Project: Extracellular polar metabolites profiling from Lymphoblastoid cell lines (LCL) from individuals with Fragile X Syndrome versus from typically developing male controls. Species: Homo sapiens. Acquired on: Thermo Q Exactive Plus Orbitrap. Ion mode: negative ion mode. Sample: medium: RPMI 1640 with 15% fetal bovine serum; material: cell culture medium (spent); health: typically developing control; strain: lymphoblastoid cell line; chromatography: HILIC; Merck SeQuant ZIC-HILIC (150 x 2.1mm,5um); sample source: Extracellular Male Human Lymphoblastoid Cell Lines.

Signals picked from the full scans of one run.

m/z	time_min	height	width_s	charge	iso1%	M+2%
188.057	12.48	7.8e4	6	-	-	-
181.071	12.48	7.6e4	29	-	-	-
120.019	12.48	6.9e4	19	-	-	-
212.094	12.48	6.7e4	6	-	-	-
147.030	12.48	6.7e4	6	-	-	-
178.061	12.48	6.5e4	6	-	-	-
134.071	12.48	6.5e4	6	-	-	-
200.057	12.48	6.1e4	19	-	-	-
196.062	12.48	5.9e4	6	-	-	-
211.073	12.48	5.8e4	6	-	-	-
199.062	12.48	5.3e4	4	-	-	-
193.072	12.48	5.2e4	6	-	-	-
155.035	12.48	5.2e4	4	-	-	-
96.976	12.53	1.3e5	22	-	-	-
145.091	12.53	4.7e4	9	-	-	-
265.057	12.56	1.3e5	19	1	9	-
131.089	12.56	7.1e4	50	-	-	-
145.103	12.56	6.9e4	13	-	-	-
230.076	12.56	1.5e5	26	-	-	-
91.029	12.58	3.3e5	6	-	-	-
203.088	12.58	1.6e5	22	-	-	-
173.046	12.58	1.3e5	13	-	-	-
133.040	12.58	1.1e5	13	-	-	-
185.090	12.58	1.0e5	22	-	-	-
115.920	12.58	8.5e4	22	-	-	-
100.932	12.58	7.1e4	20	-	-	-
158.035	12.58	5.9e4	16	-	-	-
169.051	12.58	4.9e4	12	-	-	-
287.039	12.58	4.6e4	22	-	-	-
331.184	12.58	5.0e4	15	-	-	-
313.186	12.60	1.8e5	19	1	15	-
146.094	12.60	8.8e4	22	-	-	-
162.959	12.60	5.3e4	7	-	-	-
159.893	12.60	4.9e4	114	-	-	-
174.078	12.60	4.7e4	13	-	-	-
134.894	12.63	3.3e5	17	-	-	-
243.081	12.63	7.6e4	25	-	-	-
183.067	12.65	6.2e4	19	-	-	-
147.030	12.65	4.9e4	10	-	-	-
205.073	12.65	4.6e4	10	-	-	-
126.055	12.68	1.3e5	64	-	-	-
204.088	12.68	6.6e4	44	-	-	-
141.091	12.68	4.7e4	76	-	-	-
117.927	12.70	3.9e5	20	-	-	-
150.066	12.70	1.6e5	17	-	-	-
115.039	12.72	1.9e5	87	-	-	-
176.941	12.72	4.8e4	15	-	-	-
162.959	12.75	7.1e4	10	-	-	-
121.028	12.80	3.0e5	9	-	-	-
136.050	12.80	1.5e5	6	-	-	-
117.927	12.82	3.9e5	27	1	8	-
91.029	12.82	2.4e5	6	-	-	-
238.870	12.87	8.0e4	73	-	-	-
341.192	12.87	5.2e4	10	1	13	-
253.077	12.89	6.8e4	20	-	-	-
174.066	12.89	5.3e4	12	-	-	-
293.063	12.90	1.2e5	38	-	-	-
173.095	12.92	6.5e4	6	-	-	-
154.946	12.92	5.9e4	39	-	-	-
91.021	12.94	2.4e5	330	-	-	-
489.158	12.97	4.7e4	26	-	-	-
129.091	12.99	2.2e5	329	-	-	-
172.957	13.01	1.5e5	67	-	-	-
89.013	13.01	6.3e4	6	-	-	-
157.080	13.01	4.8e4	20	-	-	-
91.029	13.04	4.7e5	7	-	-	-
122.035	13.04	4.4e5	16	-	-	-
118.040	13.04	3.9e5	16	-	-	-
134.035	13.04	3.7e5	16	-	-	-
163.062	13.04	3.6e5	16	-	-	-
136.050	13.04	3.6e5	16	-	-	-
157.051	13.04	3.5e5	16	-	-	-
130.040	13.04	3.5e5	16	-	-	-
133.051	13.04	3.2e5	16	-	-	-
159.067	13.04	3.0e5	16	-	-	-
82.028	13.04	2.9e5	62	-	-	-
175.062	13.04	2.8e5	13	-	-	-
115.075	13.04	2.7e5	33	-	-	-
95.979	13.04	2.3e5	124	-	-	-
147.067	13.04	2.2e5	9	-	-	-
186.078	13.04	2.1e5	16	-	-	-
150.066	13.04	2.1e5	14	-	-	-
162.066	13.04	2.0e5	16	-	-	-
172.062	13.04	1.9e5	7	-	-	-
154.061	13.04	1.8e5	29	-	-	-
187.062	13.04	1.8e5	14	-	-	-
202.073	13.04	1.8e5	16	-	-	-
149.046	13.04	1.6e5	9	-	-	-
173.095	13.04	1.6e5	10	-	-	-
96.976	13.04	1.5e5	25	-	-	-
146.035	13.04	1.5e5	16	-	-	-
144.056	13.04	1.5e5	16	-	-	-
198.078	13.04	1.5e5	9	-	-	-
177.077	13.04	1.4e5	14	-	-	-
213.084	13.04	1.4e5	36	-	-	-
173.082	13.04	1.4e5	7	-	-	-
173.110	13.04	1.3e5	19	-	-	-
116.024	13.04	1.2e5	13	-	-	-
164.046	13.04	1.1e5	14	-	-	-
190.073	13.04	1.1e5	14	-	-	-
150.030	13.04	1.0e5	7	-	-	-
210.078	13.04	9.9e4	16	-	-	-
228.089	13.04	9.8e4	9	-	-	-
225.089	13.04	9.6e4	8	-	-	-
174.066	13.04	9.4e4	7	-	-	-
183.067	13.04	9.4e4	13	-	-	-
211.073	13.04	8.8e4	7	-	-	-
188.057	13.04	8.8e4	16	-	-	-
200.093	13.04	8.2e4	6	-	-	-
213.089	13.04	7.8e4	16	-	-	-
212.094	13.04	7.7e4	9	-	-	-
191.057	13.04	7.6e4	14	-	-	-
158.035	13.04	7.5e4	14	-	-	-
199.062	13.04	7.4e4	6	-	-	-
158.071	13.04	7.3e4	7	-	-	-
161.082	13.04	7.1e4	9	-	-	-
174.078	13.04	7.0e4	9	-	-	-
205.072	13.04	6.9e4	7	-	-	-
135.030	13.04	6.9e4	13	-	-	-
147.030	13.04	6.9e4	16	-	-	-
237.089	13.04	6.4e4	9	-	-	-
172.051	13.04	6.4e4	6	-	-	-
203.093	13.04	6.4e4	14	-	-	-
119.060	13.04	6.3e4	16	-	-	-
230.104	13.04	6.2e4	5	-	-	-
134.071	13.04	6.2e4	16	-	-	-
169.051	13.04	6.2e4	6	-	-	-
193.072	13.04	6.1e4	9	-	-	-
200.057	13.04	6.0e4	14	-	-	-
160.062	13.04	5.9e4	13	-	-	-
164.082	13.04	5.7e4	7	-	-	-
191.093	13.04	5.7e4	14	-	-	-
203.057	13.04	5.5e4	7	-	-	-
204.088	13.04	5.5e4	16	-	-	-
226.073	13.04	5.3e4	18	-	-	-
176.057	13.04	5.3e4	7	-	-	-
115.029	13.04	5.2e4	7	-	-	-
177.041	13.04	5.2e4	16	-	-	-
180.077	13.04	5.2e4	6	-	-	-
176.046	13.04	5.2e4	13	-	-	-
140.071	13.04	5.1e4	54	-	-	-
190.062	13.04	4.9e4	10	-	-	-
165.077	13.04	4.9e4	7	-	-	-
155.035	13.04	4.8e4	6	-	-	-
151.061	13.04	4.7e4	14	-	-	-
137.046	13.04	4.7e4	7	-	-	-
148.051	13.06	4.6e5	16	1	7	-
98.023	13.06	4.0e5	17	-	-	-
92.024	13.06	3.3e5	9	-	-	-
81.044	13.06	2.5e5	71	-	-	-
108.019	13.06	2.3e5	7	-	-	-
543.296	13.06	1.4e5	17	-	-	-
138.066	13.06	1.1e5	14	-	-	-
184.062	13.06	1.0e5	16	-	-	-
214.073	13.06	9.5e4	14	-	-	-
158.046	13.06	9.2e4	14	-	-	-
369.186	13.06	8.9e4	29	-	-	-
273.030	13.06	8.8e4	22	-	-	-
196.062	13.06	8.0e4	13	-	-	-
138.030	13.06	8.0e4	23	-	-	-
135.067	13.06	6.2e4	25	-	-	-
140.045	13.06	5.9e4	22	-	-	-
229.084	13.06	5.7e4	9	-	-	-
199.073	13.06	5.4e4	13	-	-	-
162.078	13.06	5.4e4	13	-	-	-
185.046	13.06	5.2e4	9	-	-	-
217.073	13.06	5.2e4	9	-	-	-
98.035	13.06	5.1e4	7	-	-	-
143.035	13.06	5.0e4	10	-	-	-
135.019	13.06	4.8e4	16	-	-	-
182.046	13.06	4.7e4	13	-	-	-
695.440	13.09	1.7e5	14	-	-	-
370.202	13.09	1.2e5	20	-	-	-
565.294	13.09	1.1e5	20	1	22	-
174.101	13.11	3.5e5	22	1	7	-
143.107	13.11	3.1e5	303	-	-	-
115.039	13.11	2.2e5	39	-	-	-
132.078	13.11	5.3e4	22	-	-	-
196.057	13.11	5.1e4	29	-	-	-
544.299	13.12	5.1e4	17	-	-	-
195.086	13.13	4.3e5	38	-	-	-
347.216	13.13	4.1e5	16	1	14	-
178.059	13.13	1.9e5	36	-	-	-
173.111	13.13	1.8e5	20	-	-	-
584.324	13.13	9.6e4	16	-	-	-
271.081	13.13	7.0e4	26	-	-	-
619.305	13.13	7.0e4	18	1	22	-
173.093	13.13	6.5e4	13	-	-	-
236.100	13.13	6.5e4	20	-	-	-
739.392	13.13	5.4e4	17	-	-	-
696.443	13.13	5.0e4	14	-	-	-
173.117	13.13	4.6e4	12	-	-	-
98.023	13.16	3.8e5	12	-	-	-
116.070	13.16	3.0e5	32	-	-	-
258.082	13.18	3.8e5	30	1	9	-
173.115	13.21	5.7e4	19	-	-	-
91.021	13.26	2.4e5	13	-	-	-
391.180	13.26	7.4e4	33	-	-	-
391.168	13.26	4.9e4	33	-	-	-
91.029	13.28	3.9e5	10	-	-	-
